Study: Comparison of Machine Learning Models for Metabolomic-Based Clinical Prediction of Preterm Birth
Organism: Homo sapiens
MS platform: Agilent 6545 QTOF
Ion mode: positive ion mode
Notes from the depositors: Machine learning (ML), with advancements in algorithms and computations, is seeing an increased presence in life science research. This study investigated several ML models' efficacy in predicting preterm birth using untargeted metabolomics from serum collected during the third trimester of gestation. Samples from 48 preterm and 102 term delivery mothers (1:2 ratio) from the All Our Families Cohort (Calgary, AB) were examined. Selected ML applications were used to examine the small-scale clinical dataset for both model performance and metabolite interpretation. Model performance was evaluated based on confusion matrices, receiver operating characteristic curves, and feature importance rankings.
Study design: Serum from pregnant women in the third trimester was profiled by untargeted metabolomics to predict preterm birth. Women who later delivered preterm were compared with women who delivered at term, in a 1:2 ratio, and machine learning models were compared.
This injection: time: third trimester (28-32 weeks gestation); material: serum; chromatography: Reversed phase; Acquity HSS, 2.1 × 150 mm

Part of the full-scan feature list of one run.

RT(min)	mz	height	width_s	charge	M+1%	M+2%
3.39	202.108	1.4e3	4	-	-	-
3.39	265.116	1.2e3	7	-	-	-
3.39	202.047	1.2e3	4	-	-	-
3.39	521.334	8.4e2	3	-	-	-
3.39	321.142	2.3e3	3	1	20	-
3.40	255.120	1.8e3	4	-	-	-
3.40	294.139	1.1e3	3	-	-	-
3.40	299.159	9.0e2	3	-	-	-
3.40	267.170	7.0e2	4	-	-	-
3.40	120.081	2.4e3	4	-	-	-
3.41	293.147	4.0e3	5	-	-	-
3.41	178.084	2.1e3	7	-	-	-
3.41	139.052	8.2e2	4	-	-	-
3.41	245.093	5.6e2	3	-	-	-
3.42	239.148	2.4e3	3	-	-	-
3.42	102.092	7.9e2	4	-	-	-
3.42	256.175	6.3e2	4	-	-	-
3.43	219.054	1.2e3	4	-	-	-
3.43	130.028	9.8e2	3	-	-	-
3.43	87.028	5.8e2	3	-	-	-
3.43	166.085	3.2e3	5	-	-	-
3.43	104.518	1.7e3	4	-	-	-
3.43	259.049	1.4e3	3	-	-	-
3.43	223.144	1.3e3	4	-	-	-
3.43	294.135	1.1e3	3	-	-	-
3.43	73.065	7.1e2	3	-	-	-
3.44	205.045	2.2e3	4	-	-	-
3.44	144.102	1.0e3	3	-	-	-
3.44	151.037	7.9e2	5	-	-	-
3.44	148.028	7.0e2	2	-	-	-
3.44	117.103	3.2e3	3	-	-	-
3.44	569.291	1.5e3	4	1	32	-
3.44	208.028	9.3e2	4	-	-	-
3.45	241.155	9.3e2	4	-	-	-
3.45	152.082	7.5e2	3	-	-	-
3.45	391.202	6.7e2	13	-	-	-
3.45	180.064	6.2e2	8	-	-	-
3.45	478.251	2.2e3	7	1	21	-
3.45	239.141	1.1e3	3	-	-	-
3.45	693.366	8.3e2	3	-	-	-
3.45	139.085	6.4e2	7	-	-	-
3.46	441.332	3.5e3	3	1	21	-
3.46	130.065	2.6e3	4	-	-	-
3.46	406.194	7.1e2	3	-	-	-
3.46	276.117	5.4e2	4	-	-	-
3.46	390.199	3.4e3	12	-	-	-
3.46	249.061	2.3e3	4	-	-	-
3.46	257.099	1.9e3	8	1	18	-
3.46	142.065	1.5e3	4	-	-	-
3.46	160.076	1.2e3	4	-	-	-
3.46	302.147	1.1e3	3	-	-	-
3.47	409.187	3.9e3	3	1	22	-
3.47	275.110	3.6e3	4	-	-	-
3.47	379.183	1.6e3	3	1	20	-
3.47	117.058	1.1e3	3	-	-	-
3.47	289.049	9.9e2	4	-	-	-
3.47	91.055	6.7e2	4	-	-	-
3.47	431.168	5.7e2	2	-	-	-
3.47	447.133	5.7e2	3	-	-	-
3.48	394.233	2.7e3	9	1	22	-
3.48	143.072	2.4e3	4	-	-	-
3.48	270.095	1.1e3	3	-	-	-
3.48	115.054	7.9e2	4	-	-	-
3.48	142.539	7.0e2	3	-	-	-
3.48	229.104	3.8e3	5	1	9	-
3.48	256.116	9.0e2	5	-	-	-
3.48	122.025	6.5e2	4	-	-	-
3.49	301.125	2.4e3	4	-	-	-
3.49	431.226	1.8e3	3	-	-	-
3.49	217.068	1.5e3	4	-	-	-
3.49	238.107	1.0e3	11	-	-	-
3.49	235.105	1.2e3	4	-	-	-
3.49	515.283	1.0e3	3	-	-	-
3.50	200.091	1.7e3	4	-	-	-
3.50	237.110	1.6e3	4	-	-	-
3.50	401.705	7.5e2	3	2	55	-
3.50	161.065	8.2e2	3	-	-	-
3.50	297.093	7.7e2	5	-	-	-
3.51	554.292	2.4e3	4	1	26	-
3.51	136.073	2.1e3	3	-	-	-
3.51	464.235	1.5e3	4	1	23	-
3.51	277.650	1.4e3	3	2	26	-
3.51	321.150	7.1e2	5	-	-	-
3.51	337.150	1.7e3	3	-	-	-
3.51	289.125	1.4e3	4	-	-	-
3.51	172.052	1.0e3	3	-	-	-
3.51	197.128	9.8e2	5	-	-	-
3.52	299.111	5.9e2	7	-	-	-
3.52	240.123	5.7e2	7	-	-	-
3.53	185.115	2.7e3	3	-	-	-
3.53	269.099	7.7e2	14	-	-	-
3.53	372.189	3.9e3	16	1	19	-
3.53	193.084	2.0e3	4	-	-	-
3.54	281.112	4.0e3	4	1	13	-
3.54	445.241	3.1e3	4	1	21	-
3.54	102.092	1.6e3	3	-	-	-
3.54	167.032	7.2e2	4	-	-	-
3.54	173.108	1.9e3	3	-	-	-
3.54	253.154	1.2e3	3	-	-	-
3.54	189.124	1.1e3	3	-	-	-
3.54	397.305	9.7e2	3	-	-	-
3.54	242.139	8.0e2	6	-	-	-
3.54	258.109	7.7e2	4	-	-	-
3.54	284.160	5.7e2	3	-	-	-
3.55	506.246	3.8e3	4	1	20	-
3.55	337.175	1.7e3	7	1	20	-
3.55	167.068	1.2e3	4	-	-	-
3.55	602.313	9.9e2	3	-	-	-
3.55	199.058	7.8e2	10	-	-	-
3.55	189.014	1.5e3	4	-	-	-
3.55	309.180	8.2e2	8	-	-	-
3.55	335.157	7.4e2	8	-	-	-
3.55	286.125	5.8e2	4	-	-	-
3.56	341.057	8.1e2	3	-	-	-
3.56	575.303	5.5e2	7	-	-	-
3.56	97.991	9.0e2	5	-	-	-
3.56	277.036	6.4e2	4	-	-	-
3.56	138.091	6.3e2	6	-	-	-
3.56	127.039	5.6e2	7	-	-	-
3.57	215.076	2.8e3	3	2	18	-
3.57	193.045	1.3e3	5	-	-	-
3.57	410.227	1.2e3	6	-	-	-
3.57	215.023	1.1e3	6	-	-	-
3.57	126.039	9.4e2	5	-	-	-
3.57	260.012	7.1e2	4	-	-	-
3.57	237.004	6.8e2	5	-	-	-
3.57	56.965	6.5e2	5	-	-	-
3.57	625.150	6.2e2	2	-	-	-
3.58	261.065	4.3e3	5	1	11	-
3.58	479.123	4.0e3	2	1	15	-
3.58	261.143	3.9e3	3	1	11	-
3.58	261.123	3.7e3	4	1	15	-
3.58	210.044	2.1e3	4	-	-	-
3.58	321.062	1.8e3	3	-	-	-
3.58	457.141	1.4e3	3	-	-	-
3.58	315.052	1.1e3	3	-	-	-
3.58	131.070	7.9e2	3	-	-	-
3.58	641.123	7.5e2	3	-	-	-
3.58	412.056	7.3e2	2	-	-	-
3.58	191.008	7.0e2	4	-	-	-
3.58	631.167	6.9e2	2	-	-	-
3.58	85.013	6.7e2	5	-	-	-
3.58	451.123	6.4e2	2	-	-	-
3.58	187.028	6.1e2	4	-	-	-
3.58	337.034	5.9e2	2	-	-	-
3.58	131.036	3.7e3	5	-	-	-
3.58	96.521	1.9e3	5	-	-	-
3.58	187.096	1.8e3	4	-	-	-
3.58	379.133	1.7e3	3	1	20	-
3.58	391.127	1.1e3	3	-	-	-
3.58	473.106	1.1e3	3	-	-	-
3.58	429.142	9.6e2	3	-	-	-
3.58	106.028	9.2e2	5	-	-	-
3.58	196.067	7.7e2	3	-	-	-
3.58	314.044	6.8e2	3	-	-	-
3.58	95.049	6.7e2	5	-	-	-
3.58	198.113	5.6e2	10	-	-	-
3.59	56.050	2.0e3	3	-	-	-
3.59	273.157	1.5e3	3	1	23	-
3.59	582.298	1.2e3	3	-	-	-
3.59	285.119	1.6e3	3	-	-	-
3.59	126.593	1.5e3	4	-	-	-
3.59	148.112	1.1e3	3	-	-	-
3.59	165.139	1.0e3	4	-	-	-
3.60	542.294	4.3e3	4	-	-	-
3.60	103.590	4.3e3	4	-	-	-
3.60	432.210	3.4e3	6	1	20	-
3.60	184.170	2.6e3	3	-	-	-
3.60	195.149	1.3e3	3	-	-	-
3.60	180.064	6.2e2	5	-	-	-
3.60	295.138	5.5e2	3	-	-	-
3.60	418.229	2.5e3	9	1	19	-
3.60	200.129	2.5e3	3	-	-	-
3.60	245.099	2.0e3	7	-	-	-
3.60	448.240	1.4e3	10	1	27	-
3.60	211.058	7.7e2	3	-	-	-
3.60	128.107	7.3e2	4	-	-	-
3.60	347.137	5.6e2	3	-	-	-
3.61	319.162	2.9e3	10	1	16	-
3.61	168.100	1.1e3	6	-	-	-
3.61	546.296	8.6e2	5	-	-	-
3.61	345.151	6.0e2	6	-	-	-
3.61	154.084	2.5e3	4	-	-	-
3.61	132.102	2.3e3	4	-	-	-
3.61	225.073	2.0e3	4	-	-	-
3.61	543.284	1.6e3	5	1	30	-
3.61	693.366	6.4e2	9	-	-	-
3.62	182.080	2.7e3	4	-	-	-
3.62	216.123	1.5e3	3	-	-	-
3.62	158.118	1.3e3	4	-	-	-
3.62	271.165	6.3e2	3	-	-	-
3.62	479.254	5.7e2	4	-	-	-
3.62	545.293	3.8e3	5	-	-	-
3.62	219.110	2.9e3	3	-	-	-
3.62	259.151	1.7e3	3	1	17	-
3.62	617.314	1.7e3	8	1	31	-
3.62	263.081	6.8e2	9	-	-	-
3.62	141.091	6.1e2	4	-	-	-
3.62	194.079	6.1e2	6	-	-	-
3.63	183.063	3.5e3	4	-	-	-
